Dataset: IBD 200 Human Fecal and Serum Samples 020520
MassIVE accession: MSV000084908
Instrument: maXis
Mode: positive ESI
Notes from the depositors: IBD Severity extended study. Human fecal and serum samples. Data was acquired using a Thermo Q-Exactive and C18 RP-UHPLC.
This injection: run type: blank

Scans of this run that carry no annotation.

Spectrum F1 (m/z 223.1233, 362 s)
67.056; 10 / 72.937; 10 / 75.027; 59 / 91.056; 8 / 100.939; 9 / 100.974; 10 / 106.069; 10 / 108.959; 8 / 114.952; 9 / 114.988; 15 / 116.910; 10 / 116.935; 8 / 118.949; 17 / 118.999; 100 / 120.995; 18 / 121.012; 13 / 124.004; 9 / 132.964; 22 / 134.974; 9 / 134.993; 14 / 137.009; 48 / 138.012; 12 / 138.994; 12 / 149.939; 8 / 153.004; 32 / 154.999; 11 / 155.020; 17 / 156.020; 8 / 158.931; 12 / 166.946; 15 / 168.925; 11 / 171.013; 20 / 176.944; 15 / 191.000; 28 / 192.944; 8 / 209.013; 18

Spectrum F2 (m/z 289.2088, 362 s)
75.027; 11 / 104.983; 19 / 118.999; 45 / 119.999; 5 / 121.014; 100 / 122.015; 14 / 122.994; 14 / 123.010; 6 / 137.009; 81 / 138.009; 9 / 138.988; 8 / 139.006; 5 / 153.004; 39 / 154.004; 5 / 155.020; 15 / 156.020; 2 / 156.999; 5 / 171.015; 22 / 172.016; 3

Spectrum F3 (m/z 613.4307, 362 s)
121.014; 21 / 137.009; 14 / 153.004; 7 / 171.016; 5 / 179.002; 4 / 194.997; 3 / 205.109; 34 / 206.111; 7 / 207.107; 2 / 221.103; 12 / 222.106; 2 / 223.119; 30 / 224.120; 5 / 225.117; 2 / 239.113; 15 / 240.117; 3 / 263.096; 2 / 281.106; 3 / 289.202; 51 / 290.204; 14 / 291.200; 5 / 305.245; 5 / 307.212; 100 / 308.214; 25 / 309.212; 9 / 319.225; 14 / 321.241; 4 / 433.299; 13 / 434.302; 6

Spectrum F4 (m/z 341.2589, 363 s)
61.010; 5 / 67.055; 10 / 77.006; 100 / 79.054; 9 / 81.070; 18 / 93.071; 11 / 95.017; 27 / 95.086; 21 / 97.047; 5 / 101.043; 5 / 107.085; 9 / 109.102; 7 / 111.029; 4 / 111.063; 6 / 114.951; 6 / 115.057; 5 / 117.038; 7 / 118.999; 6 / 121.032; 7 / 129.037; 15 / 129.073; 5 / 131.052; 7 / 133.031; 6 / 137.010; 11 / 141.074; 6 / 143.053; 6 / 145.069; 4 / 147.046; 5 / 157.068; 8 / 159.048; 6 / 161.063; 6 / 169.069; 5 / 171.084; 11 / 174.955; 4 / 190.951; 4 / 323.242; 23

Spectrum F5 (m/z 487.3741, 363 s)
67.054; 7 / 77.005; 7 / 95.086; 14 / 109.101; 10 / 119.000; 8 / 121.014; 23 / 134.993; 11 / 137.009; 100 / 138.009; 10 / 153.003; 63 / 154.004; 11 / 155.003; 9 / 155.020; 21 / 171.014; 40 / 203.091; 8 / 205.109; 10 / 221.103; 34 / 222.108; 7 / 223.121; 6 / 239.114; 25 / 263.141; 18 / 292.134; 9 / 293.140; 6 / 303.184; 8 / 325.259; 7 / 326.184; 21 / 333.174; 7 / 335.193; 6 / 345.157; 8 / 381.184; 8 / 385.262; 6 / 467.337; 14 / 468.339; 10 / 469.349; 21 / 470.342; 6 / 485.273; 13

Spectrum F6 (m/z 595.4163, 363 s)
179.002; 48 / 194.995; 21 / 196.975; 10 / 213.008; 17 / 239.003; 19 / 240.006; 18 / 249.080; 19 / 254.999; 17 / 256.003; 19 / 256.998; 21 / 263.143; 15 / 270.993; 11 / 281.112; 15 / 291.193; 64 / 292.200; 14 / 293.206; 27 / 313.165; 17 / 319.225; 37 / 321.242; 28 / 322.244; 17 / 322.707; 10 / 323.097; 10 / 324.103; 12 / 325.096; 11 / 326.185; 92 / 326.686; 51 / 327.181; 23 / 327.686; 12 / 339.089; 13 / 341.098; 18 / 343.179; 17 / 365.181; 11 / 408.189; 10 / 426.200; 12 / 433.301; 100 / 434.303; 32

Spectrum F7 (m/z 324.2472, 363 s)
77.006; 90 / 91.022; 9 / 95.016; 11 / 95.086; 14 / 109.101; 9 / 121.014; 100 / 122.015; 13 / 137.009; 74 / 139.007; 9 / 144.999; 8 / 153.004; 36 / 154.005; 18 / 155.021; 9 / 161.038; 12 / 169.107; 13 / 170.044; 9 / 171.015; 24 / 178.113; 12 / 179.047; 10 / 182.999; 9 / 188.054; 21 / 203.084; 12 / 205.107; 39 / 212.094; 13 / 221.098; 45 / 223.120; 30 / 230.102; 16 / 239.116; 19 / 245.131; 15 / 254.137; 15 / 263.144; 35 / 272.149; 13 / 289.200; 11 / 307.210; 31 / 309.257; 10 / 322.244; 76

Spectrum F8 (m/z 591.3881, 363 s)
194.997; 13 / 238.970; 14 / 239.004; 29 / 241.002; 11 / 254.137; 12 / 255.001; 36 / 255.995; 14 / 256.978; 14 / 281.109; 10 / 291.195; 29 / 292.198; 13 / 293.207; 41 / 294.319; 11 / 319.226; 44 / 320.227; 20 / 321.241; 100 / 322.207; 9 / 322.245; 21 / 323.099; 28 / 324.100; 9 / 325.102; 9 / 326.184; 57 / 326.688; 28 / 327.180; 9 / 335.212; 10 / 339.093; 24 / 341.107; 20 / 342.109; 8 / 343.177; 9 / 407.186; 13 / 423.188; 12 / 425.201; 18 / 433.301; 26 / 434.306; 8 / 575.340; 13 / 589.339; 12

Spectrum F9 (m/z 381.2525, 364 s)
81.071; 31 / 83.086; 20 / 91.057; 26 / 93.071; 35 / 95.086; 24 / 107.081; 29 / 111.042; 36 / 114.955; 22 / 121.014; 23 / 124.003; 38 / 127.034; 21 / 129.048; 29 / 137.007; 100 / 145.042; 23 / 153.000; 31 / 174.957; 34 / 180.980; 32 / 190.952; 27 / 192.973; 24 / 193.053; 51 / 194.945; 20 / 200.116; 24 / 229.007; 23 / 237.137; 22 / 245.030; 29 / 259.171; 24 / 265.145; 22 / 305.187; 34 / 329.206; 29 / 338.232; 48 / 338.734; 26 / 347.733; 21 / 353.199; 23 / 363.232; 56 / 365.253; 29 / 379.226; 43

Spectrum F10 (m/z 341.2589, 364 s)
67.055; 7 / 69.071; 5 / 77.006; 100 / 79.055; 10 / 81.069; 9 / 83.087; 4 / 93.072; 8 / 95.016; 13 / 95.086; 16 / 101.041; 6 / 105.070; 6 / 107.017; 4 / 107.086; 7 / 109.102; 8 / 117.037; 12 / 121.033; 5 / 121.104; 9 / 129.037; 7 / 131.052; 5 / 133.033; 7 / 135.120; 5 / 137.010; 7 / 141.072; 4 / 143.053; 11 / 145.070; 3 / 147.048; 8 / 150.975; 3 / 153.005; 8 / 153.074; 4 / 157.068; 6 / 169.070; 4 / 171.086; 4 / 174.958; 4 / 199.116; 5 / 323.241; 18 / 324.245; 5

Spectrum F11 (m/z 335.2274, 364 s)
77.007; 12 / 96.985; 11 / 105.020; 23 / 116.006; 17 / 118.999; 15 / 119.997; 12 / 121.014; 93 / 122.013; 17 / 123.010; 48 / 124.013; 12 / 125.010; 25 / 132.963; 13 / 135.034; 12 / 137.009; 100 / 139.005; 44 / 149.048; 26 / 153.004; 39 / 154.998; 22 / 155.019; 25 / 160.939; 19 / 171.015; 37 / 174.953; 31 / 176.938; 12 / 178.952; 17 / 190.950; 29 / 192.975; 14 / 203.090; 17 / 208.958; 12 / 221.100; 17 / 224.956; 12 / 241.110; 12 / 252.981; 12 / 270.997; 11 / 277.055; 13 / 303.181; 12 / 333.208; 27

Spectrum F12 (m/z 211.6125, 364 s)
61.012; 9 / 79.985; 12 / 87.982; 11 / 88.989; 7 / 96.987; 35 / 97.995; 21 / 100.937; 38 / 100.974; 7 / 102.956; 7 / 105.994; 9 / 107.001; 36 / 113.990; 7 / 114.953; 36 / 114.998; 41 / 116.005; 65 / 116.967; 14 / 117.003; 8 / 118.946; 28 / 118.999; 13 / 121.014; 12 / 124.003; 100 / 125.009; 12 / 132.963; 29 / 133.009; 15 / 134.006; 8 / 134.980; 8 / 136.958; 9 / 137.010; 10 / 139.006; 8 / 148.042; 11 / 149.050; 9 / 150.974; 11 / 158.053; 10 / 161.982; 8 / 168.986; 7 / 190.949; 7
